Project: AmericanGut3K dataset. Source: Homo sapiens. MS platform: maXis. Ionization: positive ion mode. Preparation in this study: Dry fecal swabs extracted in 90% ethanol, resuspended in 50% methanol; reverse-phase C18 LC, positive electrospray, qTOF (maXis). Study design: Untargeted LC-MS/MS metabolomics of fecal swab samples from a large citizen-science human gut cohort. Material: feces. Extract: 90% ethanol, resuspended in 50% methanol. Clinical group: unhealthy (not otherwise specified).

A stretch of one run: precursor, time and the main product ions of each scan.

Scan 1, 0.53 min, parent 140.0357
97.9918 (56) 126.9743 (62) 140.0363 (999)

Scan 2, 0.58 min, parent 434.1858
127.0833 (40) 159.0576 (30) 169.0961 (98) 215.0924 (28) 257.1967 (36) 272.1421 (39) 274.9285 (28) 412.2112 (29) 413.0672 (29) 434.1902 (999)

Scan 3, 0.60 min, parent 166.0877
84.9586 (48) 118.9450 (60) 120.0808 (999) 121.0861 (106) 124.0605 (51) 124.0819 (51) 128.9364 (44) 142.9546 (60) 144.0048 (94) 166.0855 (320)

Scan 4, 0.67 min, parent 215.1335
97.9955 (89) 116.0715 (999) 117.0732 (74) 131.9260 (68) 137.0102 (61) 174.0106 (55) 211.0072 (58) 215.1367 (784)

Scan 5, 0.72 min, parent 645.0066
248.9215 (428) 265.0537 (389) 375.9015 (337) 385.0936 (493) 421.8928 (324) 450.9142 (376) 542.0577 (350) 553.5760 (363) 584.2265 (350) 643.2509 (999)

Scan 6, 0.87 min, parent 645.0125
454.4438 (301) 577.2664 (258) 582.0211 (269) 582.0818 (344) 586.8791 (258) 603.0301 (269) 607.2761 (301) 641.0018 (344) 643.2456 (999) 645.0156 (451)

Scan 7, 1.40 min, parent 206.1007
118.0634 (222) 132.0802 (85) 143.0685 (79) 144.0843 (148) 146.0606 (829) 147.0707 (73) 159.0934 (73) 160.0753 (53) 188.0696 (999) 189.0757 (93)

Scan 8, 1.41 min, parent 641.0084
203.0437 (999) 253.9486 (723) 452.9320 (930) 467.9072 (792) 470.3333 (758) 517.9943 (792) 550.8350 (896) 555.0161 (723) 580.8198 (758) 621.5305 (827)

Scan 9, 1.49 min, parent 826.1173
130.0693 (77) 205.0965 (187) 246.9209 (74) 327.9688 (83) 356.2049 (89) 525.0585 (83) 563.4758 (95) 586.5957 (113) 622.0279 (999) 622.0837 (107)

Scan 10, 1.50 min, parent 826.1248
188.0717 (354) 205.0995 (279) 381.7864 (129) 540.0120 (115) 621.3374 (83) 622.0321 (999) 622.1437 (83) 623.0344 (150) 624.0580 (102) 675.8536 (110)

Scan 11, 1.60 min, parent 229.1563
86.0986 (370) 116.0717 (807) 146.9590 (61) 163.9405 (131) 175.0349 (82) 181.9568 (63) 186.9555 (87) 204.9710 (112) 204.9934 (75) 229.1567 (999)

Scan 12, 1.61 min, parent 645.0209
125.9957 (473) 394.9705 (385) 460.9135 (403) 480.0908 (368) 555.4009 (999) 575.6593 (421) 603.0359 (683) 641.5142 (613) 641.9930 (421) 645.0142 (631)

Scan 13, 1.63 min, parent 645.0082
164.9944 (852) 204.1022 (999) 269.9387 (676) 291.1780 (852) 339.0000 (764) 345.0067 (999) 430.6777 (970) 464.6671 (735) 511.9423 (764) 564.1190 (705)

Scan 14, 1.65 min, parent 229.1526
86.0976 (480) 87.0970 (82) 114.9697 (110) 116.0709 (999) 117.0721 (200) 119.9500 (85) 186.9533 (110) 218.9224 (76) 219.0520 (85) 229.1543 (327)

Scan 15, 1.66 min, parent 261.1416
84.0435 (792) 218.9796 (792) 219.9512 (999) 233.1115 (895) 234.9368 (689) 236.8288 (792) 238.9589 (930) 256.9547 (585) 258.9523 (758)

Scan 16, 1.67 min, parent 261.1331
132.1041 (116) 145.9405 (68) 153.0005 (71) 161.0218 (65) 198.1177 (82) 203.0351 (104) 208.0112 (99) 224.0918 (68) 250.0374 (71) 261.1307 (999)

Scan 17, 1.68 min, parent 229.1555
86.0976 (586) 116.0720 (999) 118.0872 (71) 129.9438 (86) 141.9640 (68) 143.9698 (84) 160.9702 (63) 181.9538 (53) 186.9585 (172) 193.1584 (68)

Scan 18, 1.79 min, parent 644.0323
223.9775 (560) 309.9590 (639) 467.7211 (699) 471.9147 (999) 505.8832 (599) 515.1220 (520) 522.1931 (839) 541.5975 (520) 545.0462 (520) 579.3461 (539)

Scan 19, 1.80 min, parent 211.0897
120.0241 (54) 151.1305 (57) 169.0760 (129) 175.0934 (80) 196.0638 (62) 211.0878 (999)

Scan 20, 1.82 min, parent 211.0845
125.9886 (69) 168.0688 (58) 174.9839 (69) 182.0801 (55) 183.0705 (62) 183.0918 (198) 184.9552 (41) 196.0638 (228) 198.1361 (62) 211.0859 (999)

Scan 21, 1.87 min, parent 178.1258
84.9580 (89) 91.0520 (135) 118.9248 (77) 119.0492 (146) 130.9794 (59) 131.9278 (64) 135.9442 (64) 143.9747 (77) 178.1221 (999)

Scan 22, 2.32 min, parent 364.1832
124.0792 (303) 137.1116 (370) 182.0775 (337) 215.9731 (303) 227.1310 (314) 229.1509 (449) 299.0797 (359) 305.1571 (999) 343.3217 (337) 364.1809 (875)

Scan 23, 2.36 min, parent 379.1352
136.0719 (54) 152.9584 (41) 162.0881 (40) 239.1662 (43) 319.1353 (242) 320.1348 (76) 377.1412 (999) 377.1902 (52) 377.2157 (50) 379.1347 (351)

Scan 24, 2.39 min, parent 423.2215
200.9494 (110) 201.0525 (107) 213.1287 (117) 299.0615 (134) 362.9987 (114) 364.0359 (103) 399.0428 (190) 400.0434 (124) 405.1776 (158) 423.2191 (999)

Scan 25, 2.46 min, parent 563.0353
186.0432 (55) 293.0128 (999) 294.0145 (177) 295.0134 (263) 311.0271 (89) 337.0741 (63) 434.1942 (63) 455.0541 (49) 509.8203 (50) 561.0303 (45)

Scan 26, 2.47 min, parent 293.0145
121.1046 (74) 145.0618 (70) 151.0251 (70) 245.0991 (64) 247.0868 (61) 251.0959 (128) 262.2662 (118) 275.1417 (77) 291.1759 (64) 293.0166 (999)

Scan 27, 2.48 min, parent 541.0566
156.0120 (517) 157.0121 (61) 271.0320 (999) 272.0369 (121) 273.0297 (47) 274.0281 (30)

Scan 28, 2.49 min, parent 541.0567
108.0451 (40) 156.0115 (453) 157.0123 (38) 158.0091 (36) 271.0319 (999) 272.0359 (108) 273.0281 (43)

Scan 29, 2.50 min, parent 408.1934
183.1533 (27) 237.0451 (26) 349.1840 (728) 350.1836 (175) 383.9877 (40) 408.1916 (999)

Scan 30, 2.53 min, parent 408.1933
221.1102 (60) 221.9624 (54) 278.1145 (62) 329.3865 (54) 339.2196 (60) 345.0008 (49) 349.1835 (437) 387.0190 (51) 392.2463 (49) 408.1904 (999)

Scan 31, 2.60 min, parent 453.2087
124.0895 (35) 129.1047 (42) 156.0647 (29) 256.0784 (30) 263.1171 (50) 294.7520 (45) 297.0754 (32) 396.2178 (39) 451.2161 (319) 453.2112 (999)

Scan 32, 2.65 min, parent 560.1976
115.0865 (114) 123.0100 (131) 232.0927 (114) 247.1237 (187) 287.1406 (128) 344.9705 (107) 384.1703 (684) 467.9789 (118) 508.8529 (166) 560.2029 (999)

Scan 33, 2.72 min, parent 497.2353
437.2367 (140) 495.2404 (999) 497.2371 (487)

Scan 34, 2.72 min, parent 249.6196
89.0633 (321) 112.0901 (312) 121.1123 (303) 126.0449 (339) 139.0567 (312) 174.0717 (294) 205.0930 (704) 227.1068 (999) 231.1331 (312) 233.0730 (642)

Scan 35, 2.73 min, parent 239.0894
99.0959 (95) 131.9761 (71) 133.0798 (39) 133.0981 (71) 180.1205 (112) 195.1169 (42) 214.0154 (85) 221.8939 (59) 239.0908 (999)

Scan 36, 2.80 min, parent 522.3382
87.0441 (34) 89.0604 (446) 133.0868 (437) 177.1120 (188) 221.1384 (67) 265.1648 (39) 503.3062 (999) 504.3097 (238) 520.3331 (882) 522.3382 (41)

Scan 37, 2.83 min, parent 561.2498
89.0618 (64) 157.0903 (55) 181.0098 (50) 212.0148 (54) 239.0894 (59) 240.0336 (61) 426.1721 (59) 448.0602 (59) 559.2804 (76) 561.2488 (999)

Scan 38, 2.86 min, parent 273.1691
129.1053 (102) 149.0251 (75) 166.9954 (99) 167.0170 (116) 207.0565 (68) 231.9665 (58) 236.9195 (75) 247.8494 (95) 255.0982 (68) 273.1688 (999)

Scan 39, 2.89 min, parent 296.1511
120.0811 (771) 144.0453 (457) 165.9953 (799) 219.1422 (999) 268.0507 (628) 273.9489 (799) 277.0959 (485) 279.0947 (685) 288.1921 (514)

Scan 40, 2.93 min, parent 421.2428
137.0081 (94) 145.0316 (123) 224.8350 (103) 230.2089 (94) 287.0707 (87) 336.0078 (81) 369.1888 (84) 419.2192 (126) 419.2492 (87) 421.2436 (999)

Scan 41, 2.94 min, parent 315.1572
120.0813 (118) 133.0833 (91) 145.0149 (85) 177.1155 (114) 188.1034 (76) 207.0552 (132) 233.0665 (95) 277.0963 (135) 293.1444 (107) 315.1566 (999)

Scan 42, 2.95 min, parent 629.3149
315.1610 (27) 316.1576 (26) 323.1436 (30) 346.0984 (26) 399.0179 (27) 416.1723 (26) 577.7421 (28) 579.2406 (33) 627.3169 (61) 629.3141 (999)

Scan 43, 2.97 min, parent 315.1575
89.0605 (120) 166.0910 (83) 169.0687 (73) 188.1032 (98) 189.0430 (75) 250.1326 (73) 251.0851 (91) 293.9023 (70) 294.1113 (67) 315.1583 (999)

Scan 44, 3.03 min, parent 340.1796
90.0631 (16) 109.1038 (17) 195.1433 (21) 197.9956 (27) 261.1429 (17) 262.1262 (17) 337.6641 (28) 338.1720 (58) 338.6757 (21) 340.1796 (999)

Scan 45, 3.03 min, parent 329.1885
89.0609 (999) 133.0857 (376) 144.0777 (420) 166.0864 (281) 168.0554 (111) 177.1116 (263) 188.1052 (144) 221.1394 (284) 253.0385 (100) 314.8634 (111)

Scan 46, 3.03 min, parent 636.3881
87.0455 (76) 89.0602 (658) 90.0625 (81) 133.0858 (999) 175.0932 (89) 177.1132 (571) 178.1181 (88) 309.1925 (129) 441.2701 (76) 636.3815 (322)

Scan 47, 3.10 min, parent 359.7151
89.0601 (713) 133.0829 (497) 166.0886 (258) 177.1130 (549) 188.1055 (999) 195.0901 (230) 210.1203 (361) 232.1304 (263) 240.1285 (253) 351.2059 (605)

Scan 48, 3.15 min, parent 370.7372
80.0553 (182) 89.0606 (999) 102.0713 (147) 133.0858 (791) 144.0778 (223) 155.0988 (209) 177.1120 (369) 199.1234 (151) 221.1360 (246) 362.2244 (269)

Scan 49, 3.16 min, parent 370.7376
89.0602 (782) 102.0667 (170) 124.0802 (330) 133.0874 (999) 155.0988 (264) 166.0916 (190) 177.1135 (418) 188.1048 (179) 221.1375 (362) 265.1559 (167)

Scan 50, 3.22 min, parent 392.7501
80.0544 (174) 89.0605 (999) 102.0670 (157) 133.0852 (797) 155.1027 (217) 166.0898 (162) 177.1109 (660) 199.1268 (203) 221.1398 (502) 384.2394 (227)

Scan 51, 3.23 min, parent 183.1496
97.9708 (72) 113.9640 (36) 141.9582 (80) 156.1395 (999) 157.1387 (39) 159.9694 (160) 164.0727 (77) 164.1174 (38) 177.9761 (47) 183.1507 (647)

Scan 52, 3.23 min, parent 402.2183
89.0610 (989) 103.0405 (166) 133.0854 (999) 144.0769 (330) 151.0715 (200) 166.1021 (166) 177.1093 (176) 188.1014 (516) 210.1157 (333) 232.1336 (346)

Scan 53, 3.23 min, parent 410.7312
89.0600 (982) 103.0403 (914) 133.0835 (999) 166.0886 (572) 168.0554 (461) 177.1113 (521) 210.1170 (512) 217.1134 (606) 232.1331 (649) 409.1459 (470)

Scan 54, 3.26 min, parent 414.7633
87.0452 (150) 89.0604 (999) 102.0678 (267) 133.0873 (663) 155.1006 (142) 177.1142 (315) 199.1268 (298) 210.1153 (130) 243.1530 (131) 406.2442 (131)

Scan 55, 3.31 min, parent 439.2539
89.0608 (918) 133.0865 (999) 144.0763 (150) 166.0917 (438) 177.1142 (636) 188.1047 (204) 199.1277 (213) 210.1188 (173) 221.1358 (137) 232.1309 (124)

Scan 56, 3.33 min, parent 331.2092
137.0966 (16) 167.9760 (18) 191.0792 (13) 213.1047 (15) 273.1703 (16) 313.1449 (15) 315.1314 (14) 329.1454 (27) 329.1926 (151) 331.2094 (999)

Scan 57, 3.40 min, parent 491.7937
89.0601 (999) 133.0876 (837) 144.0777 (518) 166.0908 (543) 177.1138 (401) 188.1033 (697) 210.1185 (430) 483.2792 (891) 483.7831 (531) 491.7928 (392)

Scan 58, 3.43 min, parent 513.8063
89.0600 (640) 133.0859 (862) 166.0926 (307) 177.1125 (305) 188.1044 (271) 232.1304 (233) 254.1434 (266) 505.2908 (999) 505.7983 (467) 513.8069 (366)

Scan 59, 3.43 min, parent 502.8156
89.0599 (766) 133.0871 (999) 166.0922 (261) 177.1132 (723) 199.1254 (155) 210.1152 (194) 221.1386 (344) 243.1525 (125) 494.2972 (156) 501.2612 (371)

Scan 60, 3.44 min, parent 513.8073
89.0599 (963) 133.0868 (999) 177.1160 (283) 210.1175 (292) 232.1311 (265) 494.3041 (279) 502.8145 (397) 505.2940 (423) 505.7956 (574) 513.8025 (397)

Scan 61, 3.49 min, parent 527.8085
87.0448 (257) 89.0607 (812) 133.0856 (999) 144.0777 (142) 177.1102 (231) 188.1030 (216) 210.1177 (211) 221.1438 (192) 232.1314 (257) 254.1463 (194)

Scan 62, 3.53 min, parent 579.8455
89.0606 (678) 133.0865 (911) 166.0903 (289) 177.1129 (451) 193.0489 (347) 210.1178 (310) 569.3614 (326) 571.3301 (580) 571.8316 (387) 579.8454 (999)

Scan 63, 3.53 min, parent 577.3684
89.0598 (999) 133.0871 (764) 144.0770 (211) 177.1133 (412) 193.0511 (200) 210.1190 (144) 568.8557 (334) 569.3599 (162) 571.3348 (663) 577.3749 (321)

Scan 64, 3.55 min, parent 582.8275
89.0589 (167) 133.0871 (144) 177.1142 (113) 193.0494 (157) 571.3320 (162) 571.8298 (158) 579.8475 (327) 580.3449 (122) 580.8524 (174) 582.8259 (999)

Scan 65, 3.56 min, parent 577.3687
89.0606 (999) 103.0398 (259) 133.0855 (925) 149.0222 (247) 177.1140 (329) 188.1073 (359) 221.1369 (276) 254.1483 (244) 568.8568 (332) 571.3318 (632)

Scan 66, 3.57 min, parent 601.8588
89.0606 (644) 117.0932 (169) 133.0865 (798) 177.1114 (395) 221.1417 (220) 590.8749 (398) 591.3702 (232) 593.3482 (476) 593.8468 (409) 601.8619 (999)

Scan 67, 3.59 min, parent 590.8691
87.0432 (184) 89.0606 (856) 133.0857 (999) 166.0922 (189) 177.1145 (345) 188.1046 (231) 199.1246 (188) 221.1404 (240) 254.1415 (207) 589.3134 (539)

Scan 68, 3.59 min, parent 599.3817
89.0608 (810) 133.0857 (999) 144.0778 (230) 166.0872 (209) 177.1129 (360) 221.1387 (233) 232.1293 (192) 590.8694 (222) 593.3442 (235) 599.3809 (364)

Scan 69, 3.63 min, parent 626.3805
87.0450 (125) 89.0601 (312) 133.0867 (544) 177.1132 (346) 199.1261 (182) 221.1397 (205) 243.1542 (142) 623.0338 (999) 623.8733 (178) 624.0366 (222)

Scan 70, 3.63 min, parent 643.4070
89.0600 (905) 133.0872 (999) 166.0928 (226) 177.1136 (514) 221.1370 (191) 634.8970 (716) 635.3957 (406) 637.3720 (628) 637.8693 (191) 643.4109 (560)

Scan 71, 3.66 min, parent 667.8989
89.0609 (804) 133.0872 (920) 177.1127 (331) 193.0504 (214) 232.1309 (233) 659.3784 (256) 659.8911 (236) 665.4183 (759) 665.9238 (344) 667.8972 (999)

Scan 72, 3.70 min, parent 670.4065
89.0608 (974) 133.0865 (986) 155.1022 (187) 177.1128 (999) 199.1283 (351) 221.1389 (491) 243.1520 (335) 265.1661 (298) 667.8979 (236) 668.8942 (180)

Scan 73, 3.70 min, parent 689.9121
89.0621 (699) 117.0940 (181) 133.0866 (966) 144.0791 (193) 177.1124 (325) 678.9170 (234) 679.4235 (210) 681.3992 (257) 687.4315 (621) 689.9094 (999)

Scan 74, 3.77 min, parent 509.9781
89.0608 (999) 133.0854 (516) 144.0787 (156) 155.0996 (170) 166.0914 (365) 177.1135 (337) 188.1031 (273) 210.1157 (379) 221.1397 (165) 243.1519 (177)

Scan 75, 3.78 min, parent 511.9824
89.0602 (999) 133.0868 (961) 144.0779 (181) 146.0940 (186) 155.1010 (233) 166.0906 (226) 177.1124 (551) 188.1035 (339) 199.1257 (172) 221.1401 (228)

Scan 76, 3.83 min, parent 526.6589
89.0597 (999) 124.0816 (185) 133.0850 (451) 146.0938 (213) 166.0932 (198) 177.1129 (674) 188.1048 (183) 199.1247 (293) 232.1297 (406) 265.1697 (258)

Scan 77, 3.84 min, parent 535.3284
80.0549 (153) 89.0602 (710) 102.0670 (190) 124.0806 (211) 133.0868 (999) 146.0942 (176) 155.0992 (251) 177.1126 (546) 199.1254 (257) 221.1392 (283)

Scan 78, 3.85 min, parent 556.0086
89.0608 (852) 124.0824 (231) 133.0868 (999) 144.0743 (151) 155.0990 (189) 177.1141 (695) 221.1384 (291) 232.1310 (289) 243.1534 (196) 265.1657 (205)

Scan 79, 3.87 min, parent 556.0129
89.0612 (819) 124.0828 (634) 133.0884 (999) 155.1009 (192) 166.0902 (244) 177.1123 (365) 188.1022 (176) 210.1157 (297) 221.1364 (182) 232.1272 (161)

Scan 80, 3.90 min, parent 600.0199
89.0606 (354) 133.0870 (999) 166.0893 (209) 177.1124 (272) 188.1013 (529) 215.1266 (185) 221.1385 (357) 232.1275 (240) 254.1429 (291) 594.0044 (209)

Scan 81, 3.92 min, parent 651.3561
115.0723 (90) 155.0948 (77) 177.1098 (105) 201.1147 (70) 232.1286 (88) 560.8155 (96) 615.8650 (70) 620.8521 (73) 624.1843 (75) 651.3611 (999)

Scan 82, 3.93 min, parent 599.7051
89.0613 (553) 99.0785 (161) 102.0670 (139) 103.0385 (228) 133.0838 (585) 177.1124 (999) 232.1283 (155) 254.1375 (212) 265.1705 (145) 287.1782 (145)

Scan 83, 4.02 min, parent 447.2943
119.0913 (30) 147.0809 (40) 161.1317 (41) 173.1232 (30) 272.2205 (28) 393.2747 (33) 428.3171 (514) 429.3194 (217) 445.2223 (46) 447.2955 (999)

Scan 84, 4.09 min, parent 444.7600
117.0955 (68) 128.0690 (47) 157.0726 (32) 175.1332 (41) 210.1132 (35) 271.2050 (31) 339.2250 (31) 427.2405 (40) 428.3165 (999) 429.3241 (126)

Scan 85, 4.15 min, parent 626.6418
133.0886 (101) 177.1129 (106) 245.9409 (75) 289.9476 (61) 290.9268 (63) 331.9517 (85) 456.9915 (62) 623.0309 (999) 624.0330 (382) 625.0366 (64)

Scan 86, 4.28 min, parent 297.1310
86.0957 (59) 130.1283 (68) 136.9759 (43) 156.1041 (49) 215.1185 (87) 235.1315 (104) 237.1090 (119) 279.1602 (55) 293.0198 (57) 297.1315 (999)

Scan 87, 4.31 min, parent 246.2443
84.0906 (83) 88.0737 (61) 124.0873 (187) 133.1028 (64) 195.9755 (52) 217.0754 (52) 246.2460 (999)

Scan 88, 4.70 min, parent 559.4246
117.0898 (722) 129.0746 (410) 133.0868 (526) 158.0975 (294) 175.1329 (919) 221.1565 (348) 466.2745 (312) 487.2703 (303) 541.4045 (999) 543.4117 (428)

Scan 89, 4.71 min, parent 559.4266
117.0936 (485) 175.1332 (935) 199.1429 (183) 233.1764 (386) 291.2141 (218) 358.2840 (228) 517.0865 (183) 535.2846 (183) 541.3973 (999) 557.2827 (282)

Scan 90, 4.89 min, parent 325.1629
81.0367 (102) 81.0729 (124) 95.0490 (97) 245.0687 (78) 249.2337 (87) 307.1927 (83) 323.1601 (70) 323.1836 (124) 323.2638 (97) 325.1675 (999)

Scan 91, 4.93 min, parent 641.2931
133.0879 (111) 159.1115 (114) 193.1282 (170) 325.1720 (163) 343.1292 (999) 344.1350 (251) 361.1398 (147) 384.7175 (111) 393.2111 (127) 592.9847 (124)

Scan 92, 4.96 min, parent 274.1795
102.0903 (68) 129.0660 (65) 159.0654 (170) 159.1161 (78) 172.0737 (82) 186.0916 (208) 217.1069 (99) 228.1311 (109) 254.2447 (133) 274.1822 (999)

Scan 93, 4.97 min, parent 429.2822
107.0827 (88) 133.0985 (75) 145.0379 (70) 149.0264 (138) 169.1220 (68) 179.1053 (91) 289.9929 (91) 319.3144 (86) 410.2948 (73) 429.2835 (999)

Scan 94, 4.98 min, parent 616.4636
245.9384 (657) 247.9322 (453) 269.9344 (441) 287.9496 (558) 289.9417 (425) 290.9326 (430) 311.9472 (420) 393.9664 (646) 413.9833 (585) 616.4553 (999)

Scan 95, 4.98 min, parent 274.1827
89.0832 (104) 116.0623 (93) 121.0993 (86) 158.0638 (86) 159.0647 (201) 160.0686 (136) 187.0984 (125) 227.9662 (97) 256.1791 (104) 274.1830 (999)

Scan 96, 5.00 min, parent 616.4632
232.9216 (422) 243.9420 (754) 246.9229 (854) 247.9337 (522) 248.9200 (431) 309.9514 (522) 311.9503 (477) 477.9861 (495) 540.0104 (400) 616.4664 (999)

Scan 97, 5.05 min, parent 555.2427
117.0710 (86) 173.1342 (382) 299.2562 (178) 433.2227 (128) 435.2091 (181) 435.2416 (86) 495.2126 (210) 496.2105 (86) 553.2541 (143) 555.2463 (999)

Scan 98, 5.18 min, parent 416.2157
91.0569 (53) 107.0858 (32) 117.0710 (35) 119.0863 (999) 120.0885 (120) 129.0561 (36) 135.0813 (165) 136.0871 (32) 391.1459 (33)

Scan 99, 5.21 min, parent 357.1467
114.0541 (66) 157.0312 (77) 160.1154 (90) 185.0279 (66) 195.0296 (66) 240.9825 (68) 298.1681 (120) 314.1862 (68) 317.9323 (79) 357.1505 (999)

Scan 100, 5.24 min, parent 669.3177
131.0710 (62) 152.9743 (51) 306.7917 (53) 357.1477 (999) 358.1490 (279) 359.1487 (49) 375.1571 (114) 430.2662 (55) 441.7908 (65) 507.1129 (51)

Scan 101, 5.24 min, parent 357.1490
91.0625 (78) 123.1013 (56) 189.0270 (100) 197.1429 (59) 207.1266 (64) 332.2037 (66) 333.1716 (105) 333.1966 (100) 355.2802 (132) 357.1495 (999)

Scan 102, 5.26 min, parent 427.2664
155.0148 (62) 173.0249 (125) 241.9280 (51) 254.2462 (65) 285.2435 (999) 286.2441 (136) 365.2053 (101) 408.2448 (86) 425.2351 (74) 427.2658 (113)

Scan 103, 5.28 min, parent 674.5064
119.0877 (376) 131.0661 (742) 246.9489 (376) 357.1461 (880) 358.1485 (346) 359.1441 (386) 370.9457 (396) 391.2058 (415) 503.3819 (336) 674.5134 (999)

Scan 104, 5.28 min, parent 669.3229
81.0705 (64) 107.0713 (45) 133.0821 (48) 332.6682 (64) 357.1458 (999) 358.1463 (164) 359.1537 (45) 369.2308 (47) 488.9647 (57) 667.0673 (44)

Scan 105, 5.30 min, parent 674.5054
115.0739 (445) 117.0934 (546) 123.1131 (269) 177.1126 (269) 193.1226 (294) 344.2229 (445) 357.1475 (999) 499.2435 (294) 656.4073 (327) 674.5087 (957)

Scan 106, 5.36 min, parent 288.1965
159.0659 (144) 162.0577 (125) 166.0036 (74) 173.0944 (74) 175.0632 (47) 185.0806 (51) 186.0939 (90) 251.1968 (44) 267.0727 (60) 288.1977 (999)

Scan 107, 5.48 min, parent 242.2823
81.0722 (999) 85.1028 (714) 110.1007 (642) 155.0819 (678) 183.1793 (678)

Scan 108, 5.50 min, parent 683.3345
177.1087 (156) 199.1444 (219) 349.1856 (264) 357.1463 (999) 371.1660 (770) 372.1685 (368) 373.1634 (160) 563.2751 (163) 671.3386 (139) 681.3033 (298)

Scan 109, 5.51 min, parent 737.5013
200.1441 (72) 238.1728 (66) 297.1892 (110) 375.1988 (68) 388.1717 (78) 559.2535 (110) 559.3315 (72) 679.2912 (102) 734.3542 (89) 737.4980 (999)

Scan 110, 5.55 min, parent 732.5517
89.0587 (303) 117.0907 (383) 175.1108 (154) 207.0516 (179) 233.1748 (194) 291.2346 (174) 401.1715 (169) 722.8817 (154) 729.4534 (199) 732.5596 (999)

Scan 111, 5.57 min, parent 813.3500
135.1207 (112) 143.0870 (225) 261.2138 (131) 311.1979 (133) 513.2489 (110) 693.3045 (142) 751.3505 (188) 753.3338 (236) 811.3702 (408) 813.3526 (999)

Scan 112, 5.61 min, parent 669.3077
133.0858 (210) 145.0988 (130) 429.2250 (233) 489.2442 (172) 547.2935 (179) 549.2745 (204) 607.3069 (161) 609.2931 (246) 667.3326 (524) 669.3135 (999)

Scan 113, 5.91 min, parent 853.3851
379.2116 (109) 433.2249 (97) 439.2289 (153) 613.2876 (97) 638.6232 (95) 642.6772 (86) 733.3499 (102) 794.3708 (275) 795.4182 (109) 853.3854 (999)

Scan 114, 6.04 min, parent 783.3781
89.0600 (181) 133.0872 (235) 543.3034 (152) 661.3517 (160) 663.3416 (274) 721.3815 (166) 723.3516 (263) 779.3702 (274) 781.4000 (999) 783.3732 (900)

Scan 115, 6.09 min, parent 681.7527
89.0606 (544) 133.0866 (999) 177.1130 (608) 210.1204 (268) 232.1335 (238) 407.2036 (296) 451.2283 (270) 678.9514 (309) 680.0992 (411) 681.7570 (720)

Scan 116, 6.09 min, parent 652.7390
85.1032 (307) 89.0611 (821) 133.0847 (849) 166.0897 (292) 177.1159 (307) 247.2050 (342) 291.2296 (274) 451.2273 (480) 651.0739 (637) 652.7360 (999)

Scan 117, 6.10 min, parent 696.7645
89.0607 (999) 133.0858 (769) 144.0780 (279) 177.1118 (393) 247.2081 (311) 577.2952 (416) 637.3178 (525) 694.7851 (437) 695.1060 (604) 696.7631 (983)

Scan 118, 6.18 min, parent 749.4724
89.0608 (307) 133.0868 (504) 175.0968 (123) 177.1134 (272) 221.1415 (150) 247.2059 (192) 265.1656 (157) 291.2312 (183) 746.9711 (999) 747.4728 (735)
